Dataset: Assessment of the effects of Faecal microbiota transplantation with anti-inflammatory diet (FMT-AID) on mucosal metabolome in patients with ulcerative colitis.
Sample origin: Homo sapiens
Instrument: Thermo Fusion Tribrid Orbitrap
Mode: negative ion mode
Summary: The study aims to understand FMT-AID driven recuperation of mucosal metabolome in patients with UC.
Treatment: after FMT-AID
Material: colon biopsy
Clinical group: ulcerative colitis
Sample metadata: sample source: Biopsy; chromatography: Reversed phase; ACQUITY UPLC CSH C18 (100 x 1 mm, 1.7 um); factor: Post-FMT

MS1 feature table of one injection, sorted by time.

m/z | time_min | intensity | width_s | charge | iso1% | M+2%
217.9012 | 12.05 | 1.8e4 | 26 | - | - | -
219.8331 | 12.05 | 1.7e4 | 7 | - | - | -
216.9221 | 12.05 | 1.7e4 | 23 | - | - | -
138.8899 | 12.05 | 1.6e4 | 56 | - | - | -
189.8615 | 12.05 | 1.6e4 | 19 | - | - | -
102.9379 | 12.05 | 1.4e4 | 23 | - | - | -
315.9752 | 12.05 | 1.4e4 | 18 | - | - | -
257.9193 | 12.05 | 1.3e4 | 42 | - | - | -
395.9093 | 12.05 | 1.2e4 | 19 | - | - | -
216.8804 | 12.05 | 1.2e4 | 11 | - | - | -
136.8916 | 12.08 | 2.4e5 | 66 | - | - | -
114.9341 | 12.08 | 2.1e5 | 96 | - | - | -
145.9236 | 12.08 | 7.7e4 | 51 | - | - | -
506.1975 | 12.08 | 7.2e4 | 21 | 1 | 26 | -
208.9217 | 12.08 | 5.3e4 | 25 | - | - | -
115.9183 | 12.08 | 5.2e4 | 23 | - | - | -
116.9302 | 12.08 | 5.1e4 | 23 | - | - | -
246.8867 | 12.08 | 4.3e4 | 75 | - | - | -
132.9001 | 12.08 | 3.6e4 | 61 | - | - | -
189.9316 | 12.08 | 3.3e4 | 76 | - | - | -
124.8945 | 12.08 | 3.1e4 | 78 | - | - | -
230.8698 | 12.08 | 2.7e4 | 14 | - | - | -
112.9876 | 12.08 | 2.6e4 | 23 | - | - | -
182.9000 | 12.08 | 2.2e4 | 66 | - | - | -
249.8438 | 12.08 | 1.9e4 | 14 | - | - | -
291.7862 | 12.08 | 1.7e4 | 9 | - | - | -
174.9598 | 12.08 | 1.6e4 | 26 | - | - | -
97.9313 | 12.08 | 1.6e4 | 33 | - | - | -
293.7835 | 12.08 | 1.4e4 | 9 | - | - | -
306.0772 | 12.08 | 1.2e4 | 33 | - | - | -
210.0410 | 12.08 | 1.1e4 | 28 | - | - | -
158.9785 | 12.11 | 2.5e5 | 102 | - | - | -
173.9262 | 12.11 | 1.6e5 | 66 | - | - | -
129.9363 | 12.11 | 1.4e5 | 71 | 1 | 11 | -
118.9268 | 12.11 | 1.3e5 | 83 | - | - | -
135.8947 | 12.11 | 8.0e4 | 63 | - | - | -
101.9412 | 12.11 | 6.1e4 | 87 | - | - | -
185.9113 | 12.11 | 5.5e4 | 26 | - | - | -
216.8539 | 12.11 | 4.0e4 | 45 | - | - | -
199.8512 | 12.11 | 3.4e4 | 26 | - | - | -
100.9261 | 12.11 | 3.0e4 | 47 | - | - | -
83.9308 | 12.11 | 1.9e4 | 47 | - | - | -
237.9246 | 12.11 | 1.7e4 | 18 | - | - | -
270.8624 | 12.11 | 1.5e4 | 35 | - | - | -
294.8858 | 12.11 | 1.5e4 | 47 | - | - | -
229.8928 | 12.11 | 1.5e4 | 14 | - | - | -
244.9858 | 12.11 | 1.4e4 | 26 | - | - | -
122.9755 | 12.11 | 1.3e4 | 33 | - | - | -
248.9608 | 12.14 | 1.8e5 | 89 | - | - | -
194.9059 | 12.14 | 4.9e4 | 42 | - | - | -
131.9156 | 12.14 | 3.5e4 | 54 | - | - | -
177.9031 | 12.14 | 3.0e4 | 39 | - | - | -
181.9175 | 12.14 | 2.9e4 | 70 | - | - | -
142.9289 | 12.14 | 2.9e4 | 51 | - | - | -
161.9136 | 12.14 | 2.8e4 | 39 | - | - | -
137.8918 | 12.14 | 2.5e4 | 54 | - | - | -
268.8688 | 12.14 | 1.8e4 | 63 | - | - | -
174.9264 | 12.14 | 1.6e4 | 66 | - | - | -
343.8653 | 12.14 | 1.5e4 | 19 | - | - | -
130.9366 | 12.14 | 1.4e4 | 63 | - | - | -
333.9386 | 12.14 | 1.4e4 | 39 | - | - | -
152.9784 | 12.14 | 1.3e4 | 25 | - | - | -
232.9149 | 12.17 | 6.1e4 | 85 | - | - | -
300.9027 | 12.17 | 4.2e4 | 63 | - | - | -
192.9935 | 12.17 | 2.8e4 | 33 | - | - | -
368.8903 | 12.17 | 2.7e4 | 56 | - | - | -
294.9539 | 12.17 | 2.6e4 | 82 | - | - | -
437.2416 | 12.17 | 2.6e4 | 18 | - | - | -
175.9687 | 12.17 | 1.9e4 | 70 | - | - | -
242.9761 | 12.17 | 1.8e4 | 25 | - | - | -
169.0143 | 12.17 | 1.6e4 | 31 | - | - | -
410.2224 | 12.17 | 1.5e4 | 11 | - | - | -
267.0731 | 12.17 | 1.4e4 | 21 | - | - | -
153.0193 | 12.17 | 1.3e4 | 38 | - | - | -
129.9758 | 12.20 | 2.3e5 | 59 | - | - | -
420.2513 | 12.20 | 1.0e5 | 26 | 1 | 21 | -
351.2185 | 12.20 | 9.7e4 | 9 | - | - | -
116.9229 | 12.20 | 5.8e4 | 18 | - | - | -
130.9835 | 12.20 | 3.4e4 | 89 | - | - | -
159.9793 | 12.20 | 3.0e4 | 95 | - | - | -
293.1759 | 12.20 | 1.7e4 | 12 | - | - | -
327.9218 | 12.20 | 1.6e4 | 42 | - | - | -
226.9662 | 12.23 | 6.9e4 | 78 | - | - | -
374.2456 | 12.23 | 1.9e4 | 23 | - | - | -
362.9416 | 12.23 | 1.7e4 | 61 | - | - | -
270.9712 | 12.23 | 1.5e4 | 21 | - | - | -
264.9348 | 12.23 | 1.4e4 | 56 | - | - | -
308.9167 | 12.23 | 1.4e4 | 71 | - | - | -
436.8777 | 12.23 | 1.2e4 | 42 | - | - | -
115.9232 | 12.26 | 4.5e4 | 32 | - | - | -
384.9362 | 12.26 | 3.1e4 | 56 | - | - | -
446.9069 | 12.26 | 2.8e4 | 47 | - | - | -
243.8901 | 12.26 | 2.4e4 | 64 | - | - | -
322.1149 | 12.26 | 1.9e4 | 90 | - | - | -
514.8943 | 12.26 | 1.7e4 | 45 | - | - | -
452.9236 | 12.26 | 1.7e4 | 49 | - | - | -
149.0468 | 12.26 | 1.3e4 | 68 | - | - | -
442.8948 | 12.26 | 1.2e4 | 12 | - | - | -
180.9731 | 12.28 | 1.2e5 | 92 | - | - | -
140.9860 | 12.28 | 1.2e5 | 59 | - | - | -
316.9484 | 12.28 | 9.5e4 | 76 | - | - | -
256.9554 | 12.28 | 2.7e4 | 80 | - | - | -
241.0121 | 12.28 | 2.1e4 | 85 | - | - | -
150.9828 | 12.28 | 2.0e4 | 58 | - | - | -
240.9110 | 12.28 | 1.6e4 | 79 | - | - | -
125.0243 | 12.28 | 1.2e4 | 40 | - | - | -
207.9676 | 12.31 | 3.6e4 | 45 | - | - | -
256.8467 | 12.31 | 1.4e4 | 61 | - | - | -
145.0869 | 12.31 | 1.2e4 | 52 | - | - | -
136.8631 | 12.34 | 9.8e4 | 21 | - | - | -
228.9604 | 12.34 | 2.0e4 | 47 | - | - | -
374.9072 | 12.34 | 2.0e4 | 61 | - | - | -
179.0560 | 12.34 | 1.3e4 | 77 | - | - | -
163.9777 | 12.34 | 1.2e4 | 21 | - | - | -
161.9482 | 12.34 | 1.2e4 | 18 | - | - | -
164.0716 | 12.34 | 1.1e4 | 30 | - | - | -
226.9963 | 12.37 | 3.0e4 | 56 | - | - | -
257.0071 | 12.40 | 3.2e4 | 54 | - | - | -
225.9239 | 12.40 | 1.2e4 | 24 | - | - | -
138.9801 | 12.43 | 5.2e4 | 61 | - | - | -
253.9190 | 12.43 | 2.6e4 | 54 | - | - | -
136.8630 | 12.46 | 1.1e5 | 14 | - | - | -
166.9243 | 12.46 | 9.6e4 | 89 | - | - | -
233.8612 | 12.46 | 7.6e4 | 58 | - | - | -
238.9319 | 12.46 | 6.3e4 | 79 | - | - | -
136.9644 | 12.46 | 5.2e4 | 54 | - | - | -
213.8799 | 12.46 | 2.6e4 | 44 | - | - | -
131.9514 | 12.46 | 2.2e4 | 63 | - | - | -
234.9120 | 12.46 | 1.9e4 | 78 | - | - | -
136.8944 | 12.46 | 1.6e4 | 54 | - | - | -
362.0514 | 12.46 | 1.5e4 | 68 | - | - | -
332.9224 | 12.46 | 1.4e4 | 40 | - | - | -
118.8996 | 12.46 | 1.3e4 | 44 | - | - | -
339.8783 | 12.46 | 1.2e4 | 31 | - | - | -
143.9341 | 12.46 | 1.2e4 | 23 | - | - | -
119.9469 | 12.49 | 1.5e5 | 77 | - | - | -
235.8583 | 12.49 | 5.4e4 | 49 | - | - | -
279.8669 | 12.49 | 4.8e4 | 50 | - | - | -
281.8639 | 12.49 | 4.0e4 | 52 | - | - | -
329.8495 | 12.49 | 2.6e4 | 54 | - | - | -
331.8466 | 12.49 | 1.9e4 | 44 | - | - | -
271.9296 | 12.49 | 1.9e4 | 61 | - | - | -
228.9029 | 12.49 | 1.8e4 | 73 | - | - | -
290.8738 | 12.49 | 1.4e4 | 56 | - | - | -
298.8877 | 12.49 | 1.2e4 | 35 | - | - | -
261.9396 | 12.49 | 1.2e4 | 43 | - | - | -
252.9038 | 12.49 | 1.2e4 | 42 | - | - | -
121.9439 | 12.52 | 5.1e4 | 68 | - | - | -
148.9496 | 12.52 | 5.0e4 | 84 | - | - | -
201.9062 | 12.52 | 3.7e4 | 66 | - | - | -
170.9442 | 12.52 | 2.1e4 | 79 | - | - | -
114.9899 | 12.52 | 1.6e4 | 108 | - | - | -
357.9221 | 12.52 | 1.3e4 | 33 | - | - | -
271.8352 | 12.55 | 1.3e5 | 61 | - | - | -
92.9279 | 12.55 | 1.2e5 | 66 | - | - | -
94.9250 | 12.55 | 7.3e4 | 63 | - | - | -
296.8907 | 12.55 | 1.7e4 | 66 | - | - | -
237.8555 | 12.55 | 1.3e4 | 42 | - | - | -
201.9324 | 12.55 | 1.1e4 | 23 | - | - | -
273.8322 | 12.57 | 4.2e4 | 59 | - | - | -
118.9326 | 12.57 | 2.5e4 | 24 | - | - | -
346.0563 | 12.57 | 2.3e4 | 54 | - | - | -
359.8716 | 12.57 | 1.2e4 | 54 | - | - | -
289.8955 | 12.57 | 1.2e4 | 23 | - | - | -
269.8381 | 12.60 | 1.5e5 | 43 | - | - | -
177.9569 | 12.60 | 8.2e4 | 63 | - | - | -
121.9045 | 12.60 | 5.3e4 | 77 | - | - | -
154.8984 | 12.60 | 4.7e4 | 79 | - | - | -
157.8993 | 12.60 | 2.1e4 | 42 | - | - | -
324.5296 | 12.60 | 1.7e4 | 61 | - | - | -
236.8579 | 12.60 | 1.3e4 | 64 | - | - | -
209.9227 | 12.60 | 1.2e4 | 52 | - | - | -
168.9907 | 12.60 | 1.2e4 | 42 | - | - | -
169.8339 | 12.63 | 2.1e5 | 40 | - | - | -
150.8895 | 12.63 | 2.4e4 | 58 | - | - | -
138.8600 | 12.63 | 2.0e4 | 54 | - | - | -
222.8861 | 12.63 | 1.3e4 | 33 | - | - | -
181.8975 | 12.63 | 1.2e4 | 54 | - | - | -
136.8630 | 12.66 | 9.9e4 | 9 | - | - | -
171.8317 | 12.66 | 7.7e4 | 35 | - | - | -
219.9516 | 12.66 | 5.5e4 | 59 | - | - | -
229.0121 | 12.66 | 1.8e4 | 68 | - | - | -
256.8935 | 12.66 | 1.2e4 | 44 | - | - | -
201.8893 | 12.69 | 1.9e5 | 54 | - | - | -
167.8366 | 12.69 | 1.8e5 | 50 | - | - | -
116.9299 | 12.69 | 7.3e4 | 31 | - | - | -
213.9151 | 12.69 | 7.0e4 | 55 | - | - | -
195.8545 | 12.69 | 3.2e4 | 50 | - | - | -
458.0783 | 12.72 | 1.5e4 | 42 | - | - | -
96.9221 | 12.72 | 1.4e4 | 50 | - | - | -
138.0195 | 12.72 | 1.3e4 | 33 | - | - | -
547.9582 | 12.72 | 1.3e4 | 24 | - | - | -
230.9001 | 12.72 | 1.1e4 | 26 | - | - | -
203.8863 | 12.75 | 1.2e5 | 58 | - | - | -
191.8604 | 12.75 | 9.5e4 | 50 | - | - | -
325.5375 | 12.75 | 4.9e4 | 51 | - | - | -
193.9519 | 12.75 | 4.7e4 | 54 | - | - | -
173.8291 | 12.75 | 2.3e4 | 50 | - | - | -
143.9352 | 12.75 | 1.9e4 | 21 | - | - | -
211.9181 | 12.78 | 2.1e5 | 56 | - | - | -
122.8941 | 12.78 | 1.2e5 | 58 | - | - | -
193.8575 | 12.78 | 9.9e4 | 50 | - | - | -
258.8193 | 12.78 | 6.0e4 | 54 | - | - | -
167.9281 | 12.78 | 2.6e4 | 56 | - | - | -
438.5673 | 12.78 | 2.3e4 | 45 | - | - | -
289.9344 | 12.78 | 2.1e4 | 55 | - | - | -
238.9369 | 12.78 | 2.0e4 | 52 | - | - | -
150.9466 | 12.78 | 1.5e4 | 84 | - | - | -
177.8447 | 12.81 | 8.3e4 | 51 | - | - | -
136.8630 | 12.81 | 8.2e4 | 9 | - | - | -
222.9473 | 12.81 | 1.6e4 | 59 | - | - | -
159.8963 | 12.81 | 1.5e4 | 50 | - | - | -
268.8482 | 12.81 | 1.2e4 | 52 | - | - | -
161.8498 | 12.84 | 9.6e4 | 49 | - | - | -
261.8135 | 12.84 | 3.9e4 | 54 | - | - | -
158.8466 | 12.84 | 1.9e4 | 57 | - | - | -
257.8258 | 12.84 | 1.3e4 | 35 | - | - | -
123.8778 | 12.84 | 1.2e4 | 54 | - | - | -
159.8600 | 12.86 | 5.9e4 | 56 | - | - | -
154.8687 | 12.86 | 2.4e4 | 52 | - | - | -
205.8834 | 12.86 | 1.9e4 | 63 | - | - | -
281.8547 | 12.86 | 1.7e4 | 64 | - | - | -
141.8680 | 12.86 | 1.6e4 | 77 | - | - | -
230.8742 | 12.86 | 1.2e4 | 44 | - | - | -
326.0394 | 12.86 | 1.2e4 | 29 | - | - | -
165.8439 | 12.89 | 2.8e4 | 51 | - | - | -
241.7935 | 12.89 | 1.7e4 | 56 | - | - | -
227.8791 | 12.89 | 1.3e4 | 76 | - | - | -
393.8504 | 12.89 | 1.2e4 | 70 | - | - | -
319.8277 | 12.89 | 1.2e4 | 49 | - | - | -
155.8656 | 12.92 | 1.4e5 | 54 | - | - | -
157.8629 | 12.92 | 1.3e5 | 47 | - | - | -
163.8468 | 12.92 | 1.0e5 | 49 | - | - | -
179.8418 | 12.92 | 8.4e4 | 49 | - | - | -
203.8444 | 12.92 | 7.4e4 | 47 | - | - | -
116.9302 | 12.92 | 5.0e4 | 26 | - | - | -
206.8402 | 12.92 | 2.6e4 | 49 | - | - | -
462.0677 | 12.92 | 1.7e4 | 59 | - | - | -
343.9067 | 12.92 | 1.1e4 | 31 | - | - | -
153.8685 | 12.95 | 2.2e5 | 51 | - | - | -
253.8271 | 12.95 | 6.0e4 | 54 | - | - | -
263.8563 | 12.95 | 1.7e4 | 54 | - | - | -
222.8423 | 12.95 | 1.4e4 | 56 | - | - | -
138.9068 | 12.95 | 1.3e4 | 82 | - | - | -
124.8911 | 12.98 | 3.6e4 | 54 | - | - | -
667.0936 | 12.98 | 3.2e4 | 57 | - | - | -
181.8389 | 12.98 | 2.3e4 | 45 | - | - | -
208.9338 | 12.98 | 1.7e4 | 31 | - | - | -
211.8309 | 13.01 | 4.1e4 | 45 | - | - | -
156.8657 | 13.01 | 1.6e4 | 52 | - | - | -
207.8427 | 13.01 | 1.4e4 | 29 | - | - | -
198.8084 | 13.04 | 2.0e4 | 42 | - | - | -
201.8021 | 13.07 | 9.6e4 | 38 | - | - | -
164.8361 | 13.07 | 8.5e4 | 64 | - | - | -
207.8312 | 13.07 | 1.4e4 | 22 | - | - | -
205.8343 | 13.07 | 1.3e4 | 28 | - | - | -
297.8276 | 13.07 | 1.1e4 | 57 | - | - | -
256.8222 | 13.09 | 6.5e4 | 54 | - | - | -
260.8164 | 13.09 | 2.0e4 | 58 | - | - | -
193.8156 | 13.12 | 4.5e4 | 37 | - | - | -
129.8672 | 13.12 | 1.8e4 | 54 | - | - | -
196.8114 | 13.12 | 1.8e4 | 37 | - | - | -
299.8293 | 13.12 | 1.3e4 | 51 | - | - | -
161.8756 | 13.15 | 1.4e4 | 57 | - | - | -
171.8317 | 13.18 | 3.8e4 | 16 | - | - | -
150.8895 | 13.18 | 1.3e4 | 55 | - | - | -
164.0353 | 13.33 | 1.1e4 | 35 | - | - | -
141.0192 | 13.39 | 1.2e4 | 26 | - | - | -
141.0556 | 13.39 | 1.2e4 | 28 | - | - | -
176.0563 | 13.42 | 1.2e4 | 12 | - | - | -
187.8736 | 13.45 | 1.0e5 | 59 | - | - | -
420.2515 | 13.45 | 9.1e4 | 9 | - | - | -
221.8518 | 13.45 | 7.8e4 | 23 | 1 | 23 | 94
171.8318 | 13.45 | 4.0e4 | 14 | - | - | -
220.8556 | 13.45 | 1.4e4 | 42 | - | - | -
301.8267 | 13.45 | 1.3e4 | 51 | - | - | -
264.9349 | 13.45 | 1.2e4 | 37 | - | - | -
215.8862 | 13.45 | 1.2e4 | 38 | - | - | -
197.8899 | 13.45 | 1.1e4 | 19 | - | - | -
199.0976 | 13.45 | 1.1e4 | 32 | - | - | -
225.8461 | 13.47 | 2.3e4 | 23 | - | - | -
311.1692 | 13.47 | 1.6e4 | 19 | - | - | -
159.1026 | 13.50 | 1.3e4 | 33 | - | - | -
147.0298 | 13.50 | 1.2e4 | 19 | - | - | -
154.0509 | 13.56 | 1.2e4 | 25 | - | - | -
111.0087 | 13.56 | 1.2e4 | 42 | - | - | -
187.8737 | 13.59 | 7.4e4 | 16 | - | - | -
171.8318 | 13.59 | 2.3e4 | 17 | - | - | -
141.9124 | 13.59 | 1.3e4 | 71 | - | - | -
165.0556 | 13.59 | 1.1e4 | 33 | - | - | -
105.0175 | 13.65 | 1.6e4 | 29 | - | - | -
195.9039 | 13.68 | 1.3e4 | 19 | - | - | -
204.9424 | 13.68 | 1.2e4 | 15 | - | - | -
233.8778 | 13.71 | 1.9e4 | 33 | - | - | -
